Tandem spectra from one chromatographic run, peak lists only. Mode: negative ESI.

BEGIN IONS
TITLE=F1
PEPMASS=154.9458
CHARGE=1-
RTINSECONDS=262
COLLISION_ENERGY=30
72.9916 22
154.9458 999
END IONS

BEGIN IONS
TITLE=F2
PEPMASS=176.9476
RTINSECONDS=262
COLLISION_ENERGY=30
94.9791 102
156.9415 999
158.9366 98
174.9513 21
176.9481 213
END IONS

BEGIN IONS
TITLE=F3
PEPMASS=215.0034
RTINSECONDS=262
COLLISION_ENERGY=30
92.0488 28
93.0521 97
138.0375 22
142.9950 26
143.9985 73
147.0991 156
149.1150 340
154.9457 999
172.9564 184
176.9475 28
196.9918 135
END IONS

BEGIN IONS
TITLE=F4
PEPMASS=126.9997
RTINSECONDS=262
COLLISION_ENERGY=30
104.1195 999
END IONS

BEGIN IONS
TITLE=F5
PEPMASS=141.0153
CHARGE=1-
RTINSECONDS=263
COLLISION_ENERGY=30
70.9005 920
82.9655 911
86.0247 901
98.0332 759
105.8585 999
126.8779 829
134.0717 870
138.0224 874
END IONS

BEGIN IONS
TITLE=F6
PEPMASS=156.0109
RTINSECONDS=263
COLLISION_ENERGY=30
78.9717 13
79.9793 18
92.0489 446
156.0108 999
END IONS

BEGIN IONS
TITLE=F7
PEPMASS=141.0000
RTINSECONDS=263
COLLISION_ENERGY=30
135.2152 999
END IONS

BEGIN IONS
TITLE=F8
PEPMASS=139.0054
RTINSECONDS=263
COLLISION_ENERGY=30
73.4616 55
96.9585 999
139.0053 240
END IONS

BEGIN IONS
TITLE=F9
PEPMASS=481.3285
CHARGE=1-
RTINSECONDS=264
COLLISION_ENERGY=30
81.9374 620
179.8819 680
203.1963 710
391.2327 999
END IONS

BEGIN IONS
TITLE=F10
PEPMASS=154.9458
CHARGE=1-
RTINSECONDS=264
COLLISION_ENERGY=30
72.9913 45
85.9293 10
92.0492 11
136.1038 11
154.9457 999
END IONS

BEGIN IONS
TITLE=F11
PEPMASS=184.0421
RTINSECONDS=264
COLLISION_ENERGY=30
76.9685 44
108.0968 23
152.1199 25
166.0317 117
184.0419 999
END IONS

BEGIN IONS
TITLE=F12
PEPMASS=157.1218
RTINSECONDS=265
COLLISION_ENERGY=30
75.0072 104
93.0523 43
98.9376 155
105.1179 24
113.0947 26
113.9246 528
123.1294 28
157.1218 999
END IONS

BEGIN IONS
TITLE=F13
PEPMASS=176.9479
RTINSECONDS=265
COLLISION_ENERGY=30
94.9790 63
156.9414 999
158.9373 108
174.9529 22
176.9482 161
END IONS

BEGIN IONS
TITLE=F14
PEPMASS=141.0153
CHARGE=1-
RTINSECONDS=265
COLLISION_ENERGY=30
70.7545 717
102.8076 774
114.7125 798
118.6780 770
131.0814 795
141.0184 999
END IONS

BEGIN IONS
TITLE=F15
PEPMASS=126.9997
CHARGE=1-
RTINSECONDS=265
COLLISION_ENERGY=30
86.6983 907
112.3411 999
END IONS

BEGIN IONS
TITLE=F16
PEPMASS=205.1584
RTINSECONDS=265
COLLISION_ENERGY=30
176.9625 17
205.1584 999
END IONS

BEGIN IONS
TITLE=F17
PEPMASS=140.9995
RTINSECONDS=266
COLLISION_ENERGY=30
85.3992 913
89.0559 999
106.5405 932
135.9961 987
END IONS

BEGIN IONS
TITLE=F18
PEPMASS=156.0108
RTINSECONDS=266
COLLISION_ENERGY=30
78.9719 37
79.9795 16
92.0489 470
156.0109 999
END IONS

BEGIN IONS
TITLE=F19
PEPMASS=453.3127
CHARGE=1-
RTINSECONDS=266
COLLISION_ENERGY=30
71.0121 665
89.9996 771
97.8532 732
115.0630 770
203.1983 999
318.6677 771
END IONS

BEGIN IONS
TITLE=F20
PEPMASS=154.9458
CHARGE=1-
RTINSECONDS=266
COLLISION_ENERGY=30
72.9914 20
85.8153 10
95.0706 11
154.9458 999
END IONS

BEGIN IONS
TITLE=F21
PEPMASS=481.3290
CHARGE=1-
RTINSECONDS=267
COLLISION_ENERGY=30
108.9091 447
109.8412 456
268.7785 447
301.2849 524
391.2336 999
420.7891 470
END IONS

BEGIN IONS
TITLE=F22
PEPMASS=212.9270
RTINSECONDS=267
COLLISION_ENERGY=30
92.0489 139
93.0523 173
136.0422 140
137.0447 68
141.0002 153
142.0033 215
147.0995 464
148.1118 73
149.1150 999
156.0106 86
157.0140 142
END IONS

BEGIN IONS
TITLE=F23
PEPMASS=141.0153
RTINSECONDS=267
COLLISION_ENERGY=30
92.2713 836
95.1991 904
96.4931 981
102.2670 999
END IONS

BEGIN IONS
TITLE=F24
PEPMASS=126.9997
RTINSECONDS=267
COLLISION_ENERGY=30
70.9064 791
71.0887 731
72.0948 832
72.9945 707
73.0650 826
78.0612 760
78.9175 999
93.0152 870
102.1172 913
107.0497 839
117.9932 920
END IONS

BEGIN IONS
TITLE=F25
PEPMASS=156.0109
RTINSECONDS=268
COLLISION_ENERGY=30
78.9716 11
79.9795 36
92.0490 445
156.0109 999
END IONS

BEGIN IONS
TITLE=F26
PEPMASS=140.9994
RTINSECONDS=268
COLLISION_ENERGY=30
76.2959 750
77.4381 999
88.6657 970
122.6802 844
END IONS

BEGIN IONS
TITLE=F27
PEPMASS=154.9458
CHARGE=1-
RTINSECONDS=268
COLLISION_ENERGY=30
72.9915 24
96.0062 10
102.0767 11
154.9458 999
END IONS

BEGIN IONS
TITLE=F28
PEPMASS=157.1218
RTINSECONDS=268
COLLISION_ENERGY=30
72.0661 28
75.0071 60
93.0525 165
98.9375 122
113.0964 36
113.9246 590
157.1219 999
END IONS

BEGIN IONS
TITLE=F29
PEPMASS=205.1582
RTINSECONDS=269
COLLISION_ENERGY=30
75.7148 16
94.8406 15
145.4382 14
169.4541 18
205.1584 999
END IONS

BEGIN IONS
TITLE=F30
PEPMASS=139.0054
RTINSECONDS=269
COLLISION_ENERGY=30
74.7799 43
83.3463 39
93.4755 39
96.9585 999
139.0057 290
END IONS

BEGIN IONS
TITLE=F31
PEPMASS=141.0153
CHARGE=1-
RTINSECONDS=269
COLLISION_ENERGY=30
70.8942 750
74.0721 790
75.0010 721
75.8905 999
76.9079 796
77.8846 700
78.0958 758
83.0205 731
85.9725 779
94.0575 716
96.0644 777
98.9547 733
103.0820 820
133.9511 967
END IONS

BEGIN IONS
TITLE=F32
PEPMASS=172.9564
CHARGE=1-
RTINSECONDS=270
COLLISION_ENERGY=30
154.9457 999
172.9563 209
END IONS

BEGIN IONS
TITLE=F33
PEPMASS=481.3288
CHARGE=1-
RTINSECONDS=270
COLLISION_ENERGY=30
72.4160 626
74.7790 575
84.7715 644
125.2383 654
153.9534 631
183.3245 600
201.3529 999
229.1182 652
313.4432 591
END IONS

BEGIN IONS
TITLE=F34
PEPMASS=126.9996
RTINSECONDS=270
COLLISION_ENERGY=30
94.9947 907
97.7738 999
END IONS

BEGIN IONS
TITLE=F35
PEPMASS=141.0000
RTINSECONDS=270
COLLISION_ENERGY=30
71.4555 799
73.4264 765
76.1529 752
79.8378 784
80.6439 776
82.8192 763
93.6788 820
94.6800 796
95.3106 771
96.1274 999
109.6158 942
115.2668 766
119.8902 864
138.3051 877
END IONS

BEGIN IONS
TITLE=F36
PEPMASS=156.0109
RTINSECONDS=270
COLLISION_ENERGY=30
78.9716 31
79.9794 38
92.0490 518
156.0108 999
END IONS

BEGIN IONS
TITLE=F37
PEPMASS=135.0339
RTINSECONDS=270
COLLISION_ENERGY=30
95.1282 999
102.3605 992
124.4725 842
130.4360 873
END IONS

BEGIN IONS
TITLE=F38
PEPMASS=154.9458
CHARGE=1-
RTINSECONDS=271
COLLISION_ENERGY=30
72.9914 21
98.9916 12
103.7189 10
119.7779 11
154.9458 999
END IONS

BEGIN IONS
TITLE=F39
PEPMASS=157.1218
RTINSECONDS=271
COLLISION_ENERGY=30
75.0069 105
77.9551 26
89.0227 41
93.0524 108
96.9747 24
98.9376 120
113.0957 29
113.9245 573
157.1219 999
END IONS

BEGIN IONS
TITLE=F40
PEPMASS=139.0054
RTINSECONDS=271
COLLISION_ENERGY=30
81.6370 61
96.9583 999
125.8085 61
139.0056 270
END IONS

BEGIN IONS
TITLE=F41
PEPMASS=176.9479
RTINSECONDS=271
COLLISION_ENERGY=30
94.9789 65
156.9414 999
158.9373 91
176.9478 164
END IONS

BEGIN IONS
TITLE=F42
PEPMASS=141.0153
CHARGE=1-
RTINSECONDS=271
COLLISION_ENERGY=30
78.4185 965
115.1880 999
END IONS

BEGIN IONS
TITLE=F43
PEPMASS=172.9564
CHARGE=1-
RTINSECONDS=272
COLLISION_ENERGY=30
154.9457 999
172.9563 196
END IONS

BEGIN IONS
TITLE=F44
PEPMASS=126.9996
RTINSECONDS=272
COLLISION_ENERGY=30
81.1937 999
92.3407 787
118.0391 931
END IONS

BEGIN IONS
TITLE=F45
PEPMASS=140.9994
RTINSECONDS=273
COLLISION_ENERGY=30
94.3350 896
96.0291 999
102.4960 899
135.9586 902
END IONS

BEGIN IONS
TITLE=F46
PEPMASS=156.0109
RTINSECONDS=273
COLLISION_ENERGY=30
78.9717 27
79.9795 35
92.0490 468
156.0109 999
END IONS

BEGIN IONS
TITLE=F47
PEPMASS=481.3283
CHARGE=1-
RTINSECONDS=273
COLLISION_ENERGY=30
76.3335 999
107.4697 775
109.4887 809
149.1128 864
184.3052 888
275.5563 818
302.6490 908
END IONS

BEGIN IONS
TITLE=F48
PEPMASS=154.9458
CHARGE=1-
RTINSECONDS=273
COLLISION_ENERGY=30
72.9916 25
92.2187 11
154.9458 999
END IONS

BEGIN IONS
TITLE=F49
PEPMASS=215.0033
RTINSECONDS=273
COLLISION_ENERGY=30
92.0489 36
93.0521 46
138.0375 37
142.9960 32
143.9992 80
147.0994 165
149.1147 385
154.9457 999
159.0090 34
172.9565 212
186.1984 23
196.9937 130
END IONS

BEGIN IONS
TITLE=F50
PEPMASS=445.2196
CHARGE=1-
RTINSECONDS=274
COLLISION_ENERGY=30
88.8709 544
130.0637 549
202.8071 603
313.2565 875
331.2676 999
END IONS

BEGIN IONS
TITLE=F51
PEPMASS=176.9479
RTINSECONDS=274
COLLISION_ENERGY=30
94.9791 89
156.9415 999
158.9378 78
174.9533 28
176.9478 196
END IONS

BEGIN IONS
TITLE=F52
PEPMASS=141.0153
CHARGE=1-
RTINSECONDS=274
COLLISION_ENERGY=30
77.1160 873
79.8151 822
127.8179 999
END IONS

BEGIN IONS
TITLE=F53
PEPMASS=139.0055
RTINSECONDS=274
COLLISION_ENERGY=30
95.5541 54
96.9585 999
135.9194 43
139.0058 283
END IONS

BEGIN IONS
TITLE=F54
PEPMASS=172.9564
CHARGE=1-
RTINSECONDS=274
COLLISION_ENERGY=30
154.9458 999
172.9564 208
END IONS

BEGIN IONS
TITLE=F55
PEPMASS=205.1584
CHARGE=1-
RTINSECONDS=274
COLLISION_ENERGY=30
94.6262 13
184.1392 18
185.2276 16
205.1584 999
END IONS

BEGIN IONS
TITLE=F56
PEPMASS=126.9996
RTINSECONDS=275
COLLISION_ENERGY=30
78.0218 999
101.4094 915
END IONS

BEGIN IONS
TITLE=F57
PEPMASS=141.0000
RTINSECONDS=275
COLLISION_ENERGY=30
111.9260 981
113.0070 999
END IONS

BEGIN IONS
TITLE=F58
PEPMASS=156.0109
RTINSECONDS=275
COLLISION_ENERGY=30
78.9719 17
79.9794 17
92.0490 451
156.0109 999
END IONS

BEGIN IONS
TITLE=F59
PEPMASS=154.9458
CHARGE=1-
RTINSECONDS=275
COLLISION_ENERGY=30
72.9913 44
91.4580 10
99.3984 14
154.9458 999
END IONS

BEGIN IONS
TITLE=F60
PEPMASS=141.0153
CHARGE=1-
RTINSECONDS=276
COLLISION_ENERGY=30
74.3391 999
104.6507 881
END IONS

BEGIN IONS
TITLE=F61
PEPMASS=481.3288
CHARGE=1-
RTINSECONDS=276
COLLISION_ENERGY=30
113.2020 550
140.3742 591
167.2250 496
391.2343 999
END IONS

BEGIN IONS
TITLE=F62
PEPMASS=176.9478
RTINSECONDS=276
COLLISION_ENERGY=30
94.9791 84
156.9414 999
158.9377 86
176.9479 183
END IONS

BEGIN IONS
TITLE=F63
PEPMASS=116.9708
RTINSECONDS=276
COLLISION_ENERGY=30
99.8956 199
99.9239 999
113.8732 183
END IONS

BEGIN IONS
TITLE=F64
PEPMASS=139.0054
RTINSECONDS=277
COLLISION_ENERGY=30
80.1566 55
86.6316 48
96.9585 999
125.2783 54
139.0051 389
END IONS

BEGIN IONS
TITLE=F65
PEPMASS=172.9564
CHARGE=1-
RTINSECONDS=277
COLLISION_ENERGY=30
154.9457 999
172.9564 207
END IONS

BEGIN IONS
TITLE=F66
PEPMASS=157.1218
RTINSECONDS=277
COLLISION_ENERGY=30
75.0072 63
79.9322 31
93.0523 61
96.9748 51
98.9378 167
113.9247 865
114.9324 30
157.1217 999
END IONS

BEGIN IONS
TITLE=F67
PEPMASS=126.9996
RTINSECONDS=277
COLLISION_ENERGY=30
70.6972 999
END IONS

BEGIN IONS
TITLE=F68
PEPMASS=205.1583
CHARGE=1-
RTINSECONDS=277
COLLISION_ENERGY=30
73.3380 14
73.6919 16
187.9977 17
197.5036 83
202.3375 19
205.1584 999
END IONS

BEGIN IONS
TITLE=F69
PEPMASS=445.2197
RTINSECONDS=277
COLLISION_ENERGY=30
81.9427 170
92.0748 163
203.1996 203
313.2546 250
331.2666 999
405.0316 195
415.3003 193
END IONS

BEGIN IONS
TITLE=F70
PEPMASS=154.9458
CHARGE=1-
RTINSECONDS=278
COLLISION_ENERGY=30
72.9913 38
154.9458 999
END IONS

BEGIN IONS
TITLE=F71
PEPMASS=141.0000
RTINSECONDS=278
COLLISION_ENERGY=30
70.0247 834
92.6877 853
100.1184 908
114.2805 999
END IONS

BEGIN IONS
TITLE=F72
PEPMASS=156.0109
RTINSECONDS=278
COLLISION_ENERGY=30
78.9719 17
79.9794 31
92.0489 499
156.0109 999
END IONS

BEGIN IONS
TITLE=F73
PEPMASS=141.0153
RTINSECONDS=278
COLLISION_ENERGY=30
70.6447 853
109.7156 999
END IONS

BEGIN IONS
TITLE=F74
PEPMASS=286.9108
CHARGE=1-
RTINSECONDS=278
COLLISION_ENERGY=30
214.9123 60
232.9234 999
END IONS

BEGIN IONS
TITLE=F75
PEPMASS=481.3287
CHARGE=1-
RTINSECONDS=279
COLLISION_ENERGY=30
101.0521 609
281.7442 650
282.8694 583
304.2154 608
391.2338 999
END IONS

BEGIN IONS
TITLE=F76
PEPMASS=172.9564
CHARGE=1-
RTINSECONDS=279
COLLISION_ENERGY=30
154.9457 999
172.9563 209
END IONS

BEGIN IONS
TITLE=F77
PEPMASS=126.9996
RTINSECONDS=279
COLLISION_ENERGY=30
88.8122 999
END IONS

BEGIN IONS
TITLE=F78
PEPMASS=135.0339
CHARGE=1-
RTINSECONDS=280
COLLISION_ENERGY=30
96.4588 999
END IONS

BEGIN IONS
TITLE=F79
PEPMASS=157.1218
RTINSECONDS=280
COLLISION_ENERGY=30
75.0073 94
82.9225 23
93.0524 42
98.9375 170
113.9246 721
157.1218 999
END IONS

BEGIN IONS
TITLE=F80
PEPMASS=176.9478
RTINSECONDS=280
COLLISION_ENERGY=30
94.9789 81
156.9414 999
158.9380 95
176.9478 145
END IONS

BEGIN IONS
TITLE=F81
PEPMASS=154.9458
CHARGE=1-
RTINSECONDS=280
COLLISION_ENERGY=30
72.9912 43
154.9458 999
END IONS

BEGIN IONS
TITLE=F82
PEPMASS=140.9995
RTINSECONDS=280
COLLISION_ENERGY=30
90.1301 913
95.5286 999
100.7151 978
END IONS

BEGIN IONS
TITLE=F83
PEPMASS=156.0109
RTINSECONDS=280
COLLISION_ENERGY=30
78.9717 17
79.9795 17
92.0489 408
156.0108 999
END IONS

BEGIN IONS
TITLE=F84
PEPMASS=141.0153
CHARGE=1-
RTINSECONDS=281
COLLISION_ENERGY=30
98.9542 999
101.5092 781
119.5644 743
END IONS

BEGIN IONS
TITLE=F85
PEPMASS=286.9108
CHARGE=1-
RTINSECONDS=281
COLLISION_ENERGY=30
201.3269 23
214.9121 55
232.8968 29
232.9234 999
END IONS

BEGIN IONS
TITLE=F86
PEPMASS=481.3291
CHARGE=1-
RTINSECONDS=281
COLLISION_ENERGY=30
190.8816 873
203.1982 999
304.2141 826
345.3725 910
END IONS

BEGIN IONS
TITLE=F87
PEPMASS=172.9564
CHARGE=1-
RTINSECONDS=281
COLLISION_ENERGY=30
76.9685 21
154.9457 999
172.9563 195
END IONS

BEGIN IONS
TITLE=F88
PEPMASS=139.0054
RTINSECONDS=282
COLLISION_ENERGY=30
83.8712 40
96.9585 999
132.3275 43
139.0058 230
END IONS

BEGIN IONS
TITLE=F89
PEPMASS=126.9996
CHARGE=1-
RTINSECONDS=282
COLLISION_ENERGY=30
72.7361 999
101.1411 959
124.2417 996
END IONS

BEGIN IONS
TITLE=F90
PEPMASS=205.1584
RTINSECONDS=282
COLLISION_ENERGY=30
132.8524 16
188.1724 14
205.1585 999
END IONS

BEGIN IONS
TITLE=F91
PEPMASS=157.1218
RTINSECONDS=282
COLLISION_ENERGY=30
75.0069 113
93.0521 147
98.9375 168
113.0956 32
113.9246 726
157.1219 999
END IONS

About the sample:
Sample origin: Homo sapiens
MS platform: Thermo Q Exactive Plus Orbitrap
Preparation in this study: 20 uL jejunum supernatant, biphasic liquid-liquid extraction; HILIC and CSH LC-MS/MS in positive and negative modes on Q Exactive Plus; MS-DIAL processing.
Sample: material: jejunum lumen supernatant; time: time point 2; method: CSH, negative mode; factor: Time point 2
Study: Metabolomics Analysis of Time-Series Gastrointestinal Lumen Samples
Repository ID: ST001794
